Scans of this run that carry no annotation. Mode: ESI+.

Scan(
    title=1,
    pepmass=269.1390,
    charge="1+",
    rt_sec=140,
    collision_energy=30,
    mz=[137.1328,123.0796,165.0910,104.9925,114.9424,109.1012,93.0180],
    intensity=[100,96,79,69,62,62,54]
)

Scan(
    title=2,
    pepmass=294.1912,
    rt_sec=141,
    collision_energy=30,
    mz=[78.9606,109.1007,269.2351,147.0620],
    intensity=[100,95,89,87]
)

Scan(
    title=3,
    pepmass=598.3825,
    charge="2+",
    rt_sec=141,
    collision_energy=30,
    mz=[598.3840,246.1342,476.3171,476.8188,184.1699,375.7648,334.7271,548.3373,868.5551,202.1073,769.4778,660.5609,790.2377],
    intensity=[100,54,38,30,21,20,19,17,16,15,14,13,12]
)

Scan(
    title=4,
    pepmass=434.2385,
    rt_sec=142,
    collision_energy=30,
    mz=[88.1121,328.8343,355.2418,74.0967],
    intensity=[100,68,66,62]
)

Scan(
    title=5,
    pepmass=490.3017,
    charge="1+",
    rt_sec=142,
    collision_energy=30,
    mz=[88.1120,99.0443,97.0648,211.8199],
    intensity=[100,39,35,34]
)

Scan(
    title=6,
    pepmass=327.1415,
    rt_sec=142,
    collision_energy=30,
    mz=[123.0803,247.1381,79.8942],
    intensity=[100,79,75]
)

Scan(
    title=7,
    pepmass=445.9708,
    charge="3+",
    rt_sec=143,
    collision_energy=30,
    mz=[445.9694,334.7289,585.3772,576.3767,202.1078,335.2293,576.8696,193.1398,586.3821,689.1158,229.1251,237.1455,633.0228],
    intensity=[100,83,60,49,48,37,28,27,26,22,21,20,18]
)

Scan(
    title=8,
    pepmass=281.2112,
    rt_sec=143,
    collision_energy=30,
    mz=[104.9924,151.0289,151.0753,149.0233,61.9022,194.0206,194.9519],
    intensity=[100,47,25,25,22,19,18]
)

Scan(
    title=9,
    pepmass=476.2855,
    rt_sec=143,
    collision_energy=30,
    mz=[99.0441,88.1120,123.0817,308.1131,113.0595,215.2187,59.0603],
    intensity=[100,92,59,56,53,50,47]
)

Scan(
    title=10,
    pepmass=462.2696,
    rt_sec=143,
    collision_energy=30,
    mz=[88.1120,102.1280,99.0444,273.8609,179.1424,440.3279,426.9218],
    intensity=[100,84,79,67,67,63,62]
)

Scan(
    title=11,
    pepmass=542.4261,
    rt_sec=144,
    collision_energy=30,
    mz=[483.2499,89.0598,104.1068,146.9819,85.1009,133.0861,88.1120,184.0758,177.1138,520.0582,327.2058],
    intensity=[100,79,72,64,63,56,56,50,36,35,34]
)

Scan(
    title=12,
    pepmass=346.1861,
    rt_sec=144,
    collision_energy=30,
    mz=[217.8886,99.0441,128.1453,297.6786,105.0309,156.8177,62.0510],
    intensity=[100,99,97,96,91,85,84]
)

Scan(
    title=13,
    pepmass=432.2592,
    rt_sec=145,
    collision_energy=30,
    mz=[88.1121,119.0856,111.0812,249.1515,60.0803,135.0799],
    intensity=[100,45,31,28,26,25]
)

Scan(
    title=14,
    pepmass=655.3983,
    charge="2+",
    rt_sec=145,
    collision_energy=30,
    mz=[655.3980,216.1229,184.0733,548.3401,184.1696,548.8451,1012.6138,202.1084,346.1531,406.7504,504.8087,302.1978,228.9648,360.1642],
    intensity=[100,75,53,32,26,24,24,19,17,16,14,12,12,11]
)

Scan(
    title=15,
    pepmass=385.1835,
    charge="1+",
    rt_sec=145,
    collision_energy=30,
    mz=[97.0648,123.0409,255.1199,197.0788,88.1121,57.0871,99.0434,201.8512],
    intensity=[100,84,66,55,52,50,47,42]
)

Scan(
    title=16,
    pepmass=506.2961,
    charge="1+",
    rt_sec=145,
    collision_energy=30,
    mz=[88.1120,111.0801,99.0444,123.0798,211.1943,97.0645,144.9358,67.0016],
    intensity=[100,50,47,37,35,29,28,27]
)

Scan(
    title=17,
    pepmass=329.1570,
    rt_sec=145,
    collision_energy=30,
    mz=[329.1565,177.4757,174.3094,151.7053,289.2906,89.3290],
    intensity=[100,89,87,85,84,79]
)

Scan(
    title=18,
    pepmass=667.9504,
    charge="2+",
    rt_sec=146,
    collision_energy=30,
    mz=[667.9501,184.0733,1151.7354,1152.7310,202.1077,517.3582,385.2713,868.5510,476.3174,375.7676,517.8596,184.1701,467.3494,576.3686],
    intensity=[100,71,29,16,13,12,11,10,9,9,8,6,6,6]
)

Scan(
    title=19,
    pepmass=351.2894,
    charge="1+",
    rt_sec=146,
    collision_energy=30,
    mz=[123.1163,351.2917,333.2803,83.0494,197.1533,95.0850,83.9314],
    intensity=[100,98,81,79,78,66,59]
)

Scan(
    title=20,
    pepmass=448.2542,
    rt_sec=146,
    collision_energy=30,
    mz=[88.1118,99.0444,113.0597,154.3964,60.4983],
    intensity=[100,27,22,18,17]
)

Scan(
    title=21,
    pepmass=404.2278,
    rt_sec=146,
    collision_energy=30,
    mz=[88.1122,99.0445,97.0646,113.0602],
    intensity=[100,70,66,55]
)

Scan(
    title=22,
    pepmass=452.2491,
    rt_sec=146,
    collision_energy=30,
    mz=[88.1121,311.2565,61.9895,97.0644,201.0726,378.1622,104.1346,343.8366],
    intensity=[100,83,74,72,68,64,61,54]
)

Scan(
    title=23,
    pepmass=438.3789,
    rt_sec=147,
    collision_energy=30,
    mz=[89.0596,133.0857,97.0646,68.2746,88.6369,57.2219,55.2102],
    intensity=[100,77,48,45,44,43,41]
)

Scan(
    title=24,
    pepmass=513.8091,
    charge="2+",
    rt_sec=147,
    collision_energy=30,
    mz=[246.1332,513.8116,216.1224,284.6825,391.7409,406.7487,123.1165,202.1077,285.1852,392.2450,407.2513,291.1947,699.4100,729.4282],
    intensity=[100,94,92,77,71,70,68,51,38,37,37,36,27,24]
)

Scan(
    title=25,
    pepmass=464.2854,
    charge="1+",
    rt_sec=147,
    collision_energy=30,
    mz=[99.0437,88.1121,198.9243,241.9440],
    intensity=[100,97,87,77]
)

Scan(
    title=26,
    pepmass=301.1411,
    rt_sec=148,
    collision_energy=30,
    mz=[301.1429,103.8806,100.8680],
    intensity=[100,48,48]
)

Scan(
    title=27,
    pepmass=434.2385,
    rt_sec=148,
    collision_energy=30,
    mz=[88.1119,74.0964,97.0649,99.0438,113.0596,312.9609,91.0492],
    intensity=[100,63,47,42,41,32,28]
)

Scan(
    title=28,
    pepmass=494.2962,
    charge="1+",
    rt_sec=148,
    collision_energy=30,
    mz=[97.0650,99.0437,89.9156,343.9537,174.2015,140.9606],
    intensity=[100,69,65,56,54,54]
)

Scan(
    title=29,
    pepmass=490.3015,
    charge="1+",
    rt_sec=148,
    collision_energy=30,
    mz=[88.1121,123.0810,97.0648,156.0402,230.0036,62.8854,59.0603,117.9294],
    intensity=[100,62,40,40,38,38,37,34]
)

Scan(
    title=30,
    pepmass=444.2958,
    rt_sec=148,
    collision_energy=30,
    mz=[88.1121,198.4956,86.4925,79.1290,67.5016,321.8380,53.0058,130.2206],
    intensity=[100,32,32,31,31,30,30,29]
)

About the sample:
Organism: Caenorhabditis elegans
Instrument: Thermo Orbitrap ID-X Tribrid
Sample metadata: genotype: osm-8(dr170) mutant; time: day 1 adult; medium: NGM plates with OP50, 51 mM NaCl; method: positive mode lipidomics, C18; material: whole worms (day 1 adults); chromatography: Reversed phase; Thermo Accucore Vanquish C18+ UHPLC (100 x 2.1mm, 1.5um)
Title: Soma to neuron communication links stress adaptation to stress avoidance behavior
